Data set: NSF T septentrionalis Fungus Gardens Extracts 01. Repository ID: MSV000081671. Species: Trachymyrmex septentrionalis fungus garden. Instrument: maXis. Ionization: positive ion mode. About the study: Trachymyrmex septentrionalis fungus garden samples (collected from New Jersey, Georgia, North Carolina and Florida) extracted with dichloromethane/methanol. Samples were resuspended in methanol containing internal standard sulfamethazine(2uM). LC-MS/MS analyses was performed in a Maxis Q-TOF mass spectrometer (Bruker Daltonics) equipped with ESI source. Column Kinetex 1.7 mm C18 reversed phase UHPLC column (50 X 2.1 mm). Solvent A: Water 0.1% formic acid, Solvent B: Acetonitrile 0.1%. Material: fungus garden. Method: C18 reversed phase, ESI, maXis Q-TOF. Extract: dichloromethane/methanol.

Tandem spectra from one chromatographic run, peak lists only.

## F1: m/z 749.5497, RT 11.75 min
strong (>30%): 402.2247 527.3620 528.3674 705.5076 706.5076 749.5477
medium (5-30%): 273.1438 311.2634 312.2404 364.3658 401.2249 424.3700 453.2207 549.3381 551.5204 579.3592 652.6312 707.4839 747.4661 747.5621 747.6007 747.6348

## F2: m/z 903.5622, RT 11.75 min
strong (>30%): 225.0451 355.0747 591.2645 885.5477 886.5626 903.5562
medium (5-30%): 283.1742 293.1880 341.0309 351.0352 429.0807 465.3528 520.2536 571.4279 606.2749 607.2758 623.2727 887.5557 900.6023 900.6802 901.5737 901.6890

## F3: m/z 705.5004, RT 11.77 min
strong (>30%): 453.2189 579.3619 705.5009
medium (5-30%): 251.0422 327.0777 454.2232 528.3949 563.3397 563.5518 580.3585 589.5243 595.3804 681.3068 702.5040 702.6249 703.5137 703.6287
weak (<5%): 328.2322 348.2875 468.2285 683.7003 703.0202

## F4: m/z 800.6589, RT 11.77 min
strong (>30%): 283.2627 307.2622
medium (5-30%): 281.2463 284.2679 308.2645 309.2816 676.5769 683.4174 787.4819
weak (<5%): 177.1609 282.2010 310.2844 558.2852 579.3657 706.5075 709.4606 719.5093 720.5362 734.6652 735.6165 741.4874 742.4677

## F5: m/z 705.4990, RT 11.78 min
strong (>30%): 453.2147 454.2195 579.3529 580.3572 705.5016
medium (5-30%): 260.2428 279.2700 327.0803 356.0593 359.0193 378.3087 395.3293 426.3820 438.2113 439.2090 581.0936 581.3607 582.3760 589.4820 702.4978 703.5019 703.5818

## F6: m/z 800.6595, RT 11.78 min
strong (>30%): 283.2630 307.2626 683.4193
medium (5-30%): 284.2656 308.2705 309.2811 557.2742 579.3559 787.4897
weak (<5%): 255.1534 315.1866 327.0825 333.2791 579.4016 593.3743 661.3364 676.5829 677.5825 709.4487 734.6478 741.4990 796.8875

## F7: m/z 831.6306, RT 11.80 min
strong (>30%): 831.6296
weak (<5%): 221.0790 267.0910 286.0928 307.2636 308.2673 309.2758 310.2789 396.2066 527.3558 579.3507 681.5632 683.4258 706.4946 709.4325 719.5270 787.5143 807.9802 814.4310 829.1323 829.6164 829.7342

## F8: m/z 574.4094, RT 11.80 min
strong (>30%): 574.4122
medium (5-30%): 167.9894
weak (<5%): 169.0020 272.1764 287.9804 299.0934 309.2888 390.4000 402.3311 403.2180 408.3049 455.2806 486.4669 507.4574 516.5207 527.5358 528.4451 556.4451 572.4067 572.5251

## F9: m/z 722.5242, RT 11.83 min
strong (>30%): 453.2226 579.3589 580.3661 705.5004 706.5018
medium (5-30%): 289.2287 311.2986 327.0782 328.0837 377.1826 454.2166 467.2310 593.3707 594.3757 701.5739 707.5072 719.5247 720.1476 720.5240
weak (<5%): 258.1027 468.2549 581.3724

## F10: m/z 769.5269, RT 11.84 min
strong (>30%): 769.5215
medium (5-30%): 194.9997 311.2924 393.2980 528.3627 578.5255 579.3593 603.5339 727.4847 728.4810 729.4942
weak (<5%): 202.0512 234.0737 255.2026 312.2846 361.2775 381.1156 440.2162 514.4174 611.4937 740.6785 767.1146

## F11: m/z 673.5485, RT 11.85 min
strong (>30%): 673.5409
medium (5-30%): 271.2541 279.1331 377.3135 378.3076 387.3433 391.2823 395.3248 395.3591 415.2496 507.4058 530.4276 545.5228 559.4684 656.5021 656.5321 657.5096 670.5742 670.6479 671.5410
weak (<5%): 265.2458 341.2426

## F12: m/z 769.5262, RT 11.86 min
strong (>30%): 769.5282
medium (5-30%): 311.3014 402.2341 454.2224 590.5202 603.5372 625.5105 626.5286 641.5037 642.4672 704.6469 707.5238 709.4664 721.5043 727.4838 728.4794 729.4876 765.4895 765.6027 766.5263
weak (<5%): 229.0405 364.2186

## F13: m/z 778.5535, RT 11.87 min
strong (>30%): 579.3522 719.5142 720.5120
medium (5-30%): 307.2636 309.2772 355.0651 377.1851 407.7279 453.2164 467.2300 469.2270 563.0783 563.3804 580.3686 593.3787 594.3798 717.4991 720.6246 721.5214 739.4843 741.5099 776.5939

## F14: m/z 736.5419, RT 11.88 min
strong (>30%): 579.3622 593.3733 719.5151 720.5128
medium (5-30%): 453.2169 454.2252 467.2347 580.3630 594.3822
weak (<5%): 327.0817 474.3757 595.3894 599.4984 623.5019 665.3328 717.4942 721.5089 733.5413 736.5426

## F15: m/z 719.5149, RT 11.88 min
strong (>30%): 327.0807 453.2203 467.2372 579.3585 580.3641 593.3730 705.5018 719.5157
medium (5-30%): 397.3738 454.2417 468.2350 564.5375 577.5220 594.3804 603.4932 663.4391 701.5861 706.5020 716.5582 716.6008 717.4369 717.6086

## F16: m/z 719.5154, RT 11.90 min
strong (>30%): 327.0805 453.2173 579.3578 593.3720 705.4993 719.5117
medium (5-30%): 251.0445 454.2141 456.2188 467.2378 469.2316 479.4055 558.3552 580.3668 581.3596 582.3612 594.3795 614.1757 716.5240 716.6046 717.4338 717.5631

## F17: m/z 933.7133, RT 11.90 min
strong (>30%): 933.7159
medium (5-30%): 217.1039 435.1932 595.1644 637.4766 653.4882 654.1821 655.1882 656.1803 657.1906 658.1888 807.6072 929.6906 930.7031
weak (<5%): 247.2312 554.3088 574.2224 597.1627 601.5091 641.4904 845.6414 931.6901

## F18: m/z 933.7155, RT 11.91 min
strong (>30%): 933.7166
medium (5-30%): 217.1033 595.1713 596.1667 599.1670 638.4865 654.1783 655.1940 656.1962 657.1880 658.2053 929.6800 930.6892 930.7390 931.7108
weak (<5%): 335.2682 518.8125 595.1307 626.1763 659.1781 807.6045 809.6259

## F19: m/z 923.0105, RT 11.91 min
strong (>30%): 923.0109
medium (5-30%): 217.1095 220.1108 309.2746 318.0346 357.2338 362.1570 380.1747 398.1797 467.3957 503.2472 601.4208 647.2726 648.0804 866.6833 909.6732 918.7522 919.6818 919.7335 920.1019 920.7044 920.7580

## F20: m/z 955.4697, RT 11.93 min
strong (>30%): 601.1556 603.1476 677.1677 678.1730 679.1671 955.4739
medium (5-30%): 602.1556 604.1497 605.1480 621.1543 632.1760 645.1365 647.1459 649.1495 676.1616 680.1664 681.1680 951.7273 952.1470 952.6454 952.7220 953.7474

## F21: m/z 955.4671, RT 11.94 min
strong (>30%): 601.1567 603.1466 677.1674 679.1663 955.4698
medium (5-30%): 602.1609 604.1498 605.1426 632.1649 645.1486 646.1458 647.1403 676.1591 678.1720 680.1674 681.1690 951.7133 952.1423 952.1829 952.6630 952.7289 953.7196

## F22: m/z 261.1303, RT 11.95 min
strong (>30%): 261.1321
medium (5-30%): 182.0930 193.1242 230.1434

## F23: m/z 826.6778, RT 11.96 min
strong (>30%): 307.2625 309.2780 824.4832
medium (5-30%): 257.2572 269.1675 286.0956 291.2716 308.2644 310.2891 311.2859 389.2755 405.3199 646.6293 659.6749 679.5760 706.4865 706.5282 741.4860 765.6221 823.4841 823.6252 824.7188

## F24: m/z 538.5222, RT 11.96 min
strong (>30%): 282.2837 283.2785 310.3055
medium (5-30%): 240.2360 254.2457 255.2512 297.1459 299.0530 303.1960 310.3291 311.3132 351.1548 458.4009 459.8232 521.4901 535.4348 535.4753 535.5333 536.4212
weak (<5%): 404.3815 536.4737

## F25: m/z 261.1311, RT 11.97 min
strong (>30%): 261.1294
medium (5-30%): 173.0885 184.1076 207.0918 245.1544
weak (<5%): 193.8771

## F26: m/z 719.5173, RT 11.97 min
strong (>30%): 453.2180 579.3607 580.3605 593.3751 717.5677 719.5132
medium (5-30%): 283.2575 308.2976 327.0802 377.1877 454.2248 455.2345 467.2329 468.2333 577.5214 578.5192 594.3785 595.3896 705.4890 706.4933 716.5905 717.4401

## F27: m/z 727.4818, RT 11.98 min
strong (>30%): 727.4827
medium (5-30%): 725.5850
weak (<5%): 172.1224 221.1331 267.2757 339.2144 360.3218 442.3738 454.2164 454.2946 465.3122 514.2206 558.3708 564.5306 574.3873 589.5189 589.5656 643.5639 667.5482 685.4433 707.5010 724.6167

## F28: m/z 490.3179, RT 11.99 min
strong (>30%): 490.3157
medium (5-30%): 166.9963 167.9951 291.1563 319.7871 336.8119 409.2077 442.8086 444.8148 459.1290 469.4574 487.4082 487.4814 488.2900 488.4208 488.4850

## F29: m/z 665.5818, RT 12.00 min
strong (>30%): 219.1722 301.0596 333.2924 351.3015 352.2853 369.3141 387.3188 483.2601 484.2550 665.5745
medium (5-30%): 243.2151 247.1228 303.1740 348.3406 351.2137 386.3485 411.3637 412.3625 485.3870 549.4910 662.4174 662.5937

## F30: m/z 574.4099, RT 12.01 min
strong (>30%): 574.4108
weak (<5%): 166.9831 167.9915 181.0912 184.0015 203.1879 264.2709 290.2432 311.2375 319.3388 327.2237 404.3974 432.3819 483.4406 512.4871 514.5029 524.4237 554.4801 556.4528 571.5240 572.4731 572.5175

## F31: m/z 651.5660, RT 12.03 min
strong (>30%): 351.3004 352.2890 369.3104 387.3202
medium (5-30%): 237.2236 333.2979 353.2838 364.3487 365.3571 370.3156 371.3243 395.3208 397.3384 398.3419 454.3390 649.5444 651.5613
weak (<5%): 173.1397 219.2150 238.2250 309.2868 359.3041

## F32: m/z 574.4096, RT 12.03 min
strong (>30%): 574.4089
medium (5-30%): 167.9910
weak (<5%): 234.2250 292.3100 316.3181 319.2429 343.2317 366.9752 367.1102 414.3766 422.9206 482.4252 484.4506 490.4485 504.4378 523.4769 542.4824 557.4051 557.4645 558.3975 572.4741 572.5173

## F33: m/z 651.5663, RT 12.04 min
strong (>30%): 333.2892 351.2997 352.2850 369.3129 387.3186
medium (5-30%): 237.2177 238.2256 254.2540 265.2523 310.2925 353.2885 354.2895 365.3546 366.3664 370.3132 378.3043 397.3446 598.4764 649.5332 651.5718
weak (<5%): 334.2978 395.3325

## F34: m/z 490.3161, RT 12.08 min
strong (>30%): 490.3172
medium (5-30%): 167.9955 472.3040 488.4328
weak (<5%): 168.9992 169.9899 170.9884 233.7969 289.7914 296.3330 297.8198 308.8014 316.7931 318.7878 321.1367 377.1625 406.7921 408.7825 413.8126 415.8062 419.3649 426.7967

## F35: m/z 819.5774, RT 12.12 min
strong (>30%): 261.2224 313.2709 358.2395 762.5058
medium (5-30%): 226.8822 246.0892 314.2763 353.2698 571.2949 591.5005 633.5570 648.5434 693.3775 697.4467 698.4415 724.4714 737.5130 749.5134 801.4988 817.3915 817.4800 817.6963

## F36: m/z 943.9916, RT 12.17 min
strong (>30%): 682.6260 683.6378 943.9875
medium (5-30%): 222.9902 226.9520 231.1494 267.0296 300.2874 326.0033 341.0777 341.1070 514.1371 572.9024 573.4910 638.2232 643.2165 665.6298 684.6451 741.8653 807.4538 851.8938 917.4695

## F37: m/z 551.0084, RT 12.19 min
strong (>30%): 211.9679 221.2175 273.0046 341.9618 385.4582 395.4606 422.0054 423.4674 424.4574 431.4980 433.4565 441.5057 453.9747 454.9225 472.9953 480.4586 492.1949 502.3354 509.8625 523.9572 534.2962 540.9958

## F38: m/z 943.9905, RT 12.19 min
strong (>30%): 664.6193 682.6378 683.6339 943.9973
medium (5-30%): 201.1672 261.0474 365.3469 393.2513 417.4456 427.3628 443.2723 525.1547 544.1448 555.2283 589.5125 597.7001 599.1048 604.5864 684.6802 751.8941 889.4402 907.5852

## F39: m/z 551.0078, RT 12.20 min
strong (>30%): 220.9320 241.9928 269.0354 342.8291 349.1060 350.0053 394.4649 399.4618 411.9325 415.9732 423.4638 431.5137 433.9535 442.4715 442.9651 453.9765 454.0074 455.4906 498.4857 509.9843 526.4861 545.9492

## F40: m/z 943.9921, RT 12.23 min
strong (>30%): 943.9892
medium (5-30%): 282.2818 453.1088 479.5809 541.4130 544.8810 571.1680 642.4057 647.4576 648.0850 651.8045 656.8752 665.6262 669.3270 682.6448 683.6351 778.8118 799.2222 802.7946 820.0503 836.5249 868.7047

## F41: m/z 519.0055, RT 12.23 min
strong (>30%): 386.4774 395.4860 424.4914 424.9710 433.9467 480.4832
medium (5-30%): 217.9580 222.9339 256.9539 282.2971 286.0829 307.2789 326.7986 368.9659 369.2800 377.9637 423.4805 434.9408 451.1985 451.5010 461.5085 507.9927

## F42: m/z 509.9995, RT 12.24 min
strong (>30%): 175.9858 185.9807 214.9232 300.7767 340.0188 342.0578 342.9425 355.0432 359.2646 368.8145 377.9726 386.4724 395.4849 407.4113 423.4527 424.4695 433.9464 440.7303 442.9957 451.4962 479.4902 498.4872

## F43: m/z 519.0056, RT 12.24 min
strong (>30%): 368.9672 386.4766 395.4816 404.4871 424.4756 442.4830 451.4883 451.9852 453.9347 507.4982
medium (5-30%): 214.9129 215.9241 272.0526 326.7885 339.9797 378.2191 385.8799 428.1569 433.4847 451.3085 494.2236 511.1746

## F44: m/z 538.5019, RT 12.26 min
strong (>30%): 182.9081 188.9133 266.9130 282.2875 290.1584 298.2160 302.9103 308.0660 364.8206 377.4655 386.4715 395.4666 423.4702 424.4836 429.8961 438.1326 442.4841 444.8621 480.4769 486.2235 489.9827 507.4992

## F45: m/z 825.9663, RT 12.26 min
strong (>30%): 825.9626
medium (5-30%): 235.1117 250.9341 284.1866 302.0017 345.8292 391.2929 397.0593 437.2242 515.2110 528.6495 558.0603 561.3791 578.7266 618.1404 624.5582 639.2816 643.9975 685.3715 704.0137 711.8242 822.0287

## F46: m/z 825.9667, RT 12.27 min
strong (>30%): 825.9697
medium (5-30%): 318.8785 376.9177 600.6835 609.6901 681.7849 720.6242 729.0266 822.0113 823.0359
weak (<5%): 310.8880 349.0257 362.8817 464.8713 522.8010 536.2808 561.9144 573.9404 582.9457 592.6467 607.6456 614.2565

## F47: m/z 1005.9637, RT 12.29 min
strong (>30%): 943.9958 1005.9654
medium (5-30%): 206.0529 214.9218 232.8912 319.1132 319.8352 478.4639 651.9310 657.3336 720.2916 723.3906 775.6272 783.8860 795.9680 800.6365 815.6299 825.2573 887.5189 922.0036 923.0289 944.9965

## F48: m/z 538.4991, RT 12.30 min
strong (>30%): 302.7832 338.7090 410.3922 424.2590 424.4765 442.4870 451.4926 465.7381 489.5247 498.4875
medium (5-30%): 204.9313 214.9208 250.9358 328.7890 367.1588 368.9499 381.7631 400.7466 440.7255 450.4702 454.9303 464.7355

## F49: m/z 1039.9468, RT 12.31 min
strong (>30%): 995.9498 1021.9426 1022.9554 1039.9343
medium (5-30%): 194.9351 248.9013 299.9120 347.8223 585.6774 623.0562 879.9598 922.0383 956.3474 975.9568 977.9397 978.9488 981.5213 996.9615 1005.9777 1020.0076 1023.9603 1038.0172

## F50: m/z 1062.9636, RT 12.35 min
strong (>30%): 977.9374 995.9883 1021.9286 1022.9328 1039.9431
medium (5-30%): 356.9931 419.9902 518.6933 608.7316 745.8018 861.6424 881.9960 897.9384 897.9973 922.0118 996.9678 1005.9681 1040.2015 1040.9534 1057.9482 1058.9602 1061.2419

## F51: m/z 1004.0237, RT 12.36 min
strong (>30%): 943.9893
medium (5-30%): 202.8911 226.8956 290.9167 464.7979 483.8456 485.9074 495.9786 501.9348 574.7024 590.5812 726.3308 778.5651 779.0760 807.7347 821.4749 829.7690 845.6836 944.9940 971.6942 981.4167 995.9578

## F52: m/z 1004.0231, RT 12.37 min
strong (>30%): 943.9875
medium (5-30%): 230.8948 239.9239 246.8640 296.8796 325.9079 717.0460 819.5330 823.3833 864.4675 922.0089 944.1155 945.0013
weak (<5%): 226.8993 434.3844 758.3411 877.2089 900.1759 922.1179 937.4799 945.9554 1001.9295

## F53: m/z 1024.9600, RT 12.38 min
strong (>30%): 922.0149 983.9139 995.9486 1001.9535 1003.9308 1005.9592 1006.0078 1011.9498
medium (5-30%): 364.9437 504.8839 511.3131 602.7883 732.7981 769.6300 984.9543 985.9406 986.9329 1002.9699 1006.9779 1011.9041 1013.9353 1014.9442

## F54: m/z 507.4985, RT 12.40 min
strong (>30%): 265.9179 329.9790 352.7660 367.7480 386.2037 395.4878 402.2217 424.4767 430.9734 435.2294 442.5128 448.7131 451.4898 452.9425 480.4772 487.1635
medium (5-30%): 274.9637 302.8149 336.2495 368.9586 385.9761 451.9810

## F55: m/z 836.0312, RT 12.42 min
strong (>30%): 807.9996
medium (5-30%): 218.9245 332.9654 391.7453 434.8068 436.9623 520.1514 535.7235 551.3262 580.8156 584.8652 587.8691 632.9899 651.0606 668.4980 703.2542 709.7985 756.3273 779.7244 792.3946 809.0031 810.0073

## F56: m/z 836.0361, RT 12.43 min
strong (>30%): 807.9905 836.0317
medium (5-30%): 448.3889 490.2767 596.8428 598.8237 618.8158 627.7192 629.1797 643.2998 649.2900 669.1251 695.9849 704.0651 704.4073 716.4509 725.4030 742.6694 789.9794 808.0562 809.0037 821.9941

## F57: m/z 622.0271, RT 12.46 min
strong (>30%): 622.0254
medium (5-30%): 246.8661 252.9988 311.1707 327.9522 331.9440 360.3582 370.7704 373.1030 390.8199 410.6784 419.7067 419.8172 448.8571 465.9576 496.8634 512.8261 539.9980 554.9547 555.7093 558.0117 578.0345

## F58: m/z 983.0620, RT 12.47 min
strong (>30%): 922.0128
medium (5-30%): 172.8733 294.8842 299.0703 521.8716 542.8706 578.4555 618.0082 622.0304 661.4671 733.5447 748.0011 753.4725 756.6619 760.7675 789.9990 896.3774 922.3716 923.0273 943.9717 944.9729 949.5072

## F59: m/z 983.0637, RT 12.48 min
strong (>30%): 922.0187
medium (5-30%): 248.9000 397.4017 423.8695 428.3873 465.9824 503.7431 628.7083 700.0560 701.7955 753.5067 763.9442 771.3407 808.9911 821.5676 862.3428 877.6373 923.0020 923.0609 943.9755 948.9694 970.9695

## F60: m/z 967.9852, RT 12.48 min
strong (>30%): 922.0068
medium (5-30%): 470.8765 474.7010 510.4835 510.5275 519.5038 675.2615 701.9009 703.6215 752.7380 766.7598 785.1739 789.9803 817.2029 826.7307 902.0031 905.2230 922.9879 927.9403 949.9796 950.9543 951.4598

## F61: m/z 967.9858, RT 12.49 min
strong (>30%): 922.0127
medium (5-30%): 420.8906 518.9802 528.4956 565.9625 720.3843 789.9948 812.0544 846.5554 857.6553 879.5876 880.1525 892.5091 912.9163 923.0321 924.0080 949.4726 949.9648 950.9963
weak (<5%): 617.9689 761.6578 925.0170

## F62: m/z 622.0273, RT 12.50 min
strong (>30%): 622.0279
medium (5-30%): 232.8655 299.8392 322.8918 332.8838 353.9638 388.9435 398.8193 412.7575 413.9662 477.9892 493.7402 523.2082 540.0096 540.9980 553.2527 553.4533 558.0131 559.7378 562.6030 592.0403 619.3824

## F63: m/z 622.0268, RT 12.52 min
strong (>30%): 622.0320
medium (5-30%): 216.9798 301.9670 308.0228 335.0250 376.9962 399.3068 411.7478 423.7871 437.1440 440.4067 450.9613 475.4614 477.9854 485.7688 486.2361 496.9814 498.6895 501.7921 508.8956 526.8138 540.0128
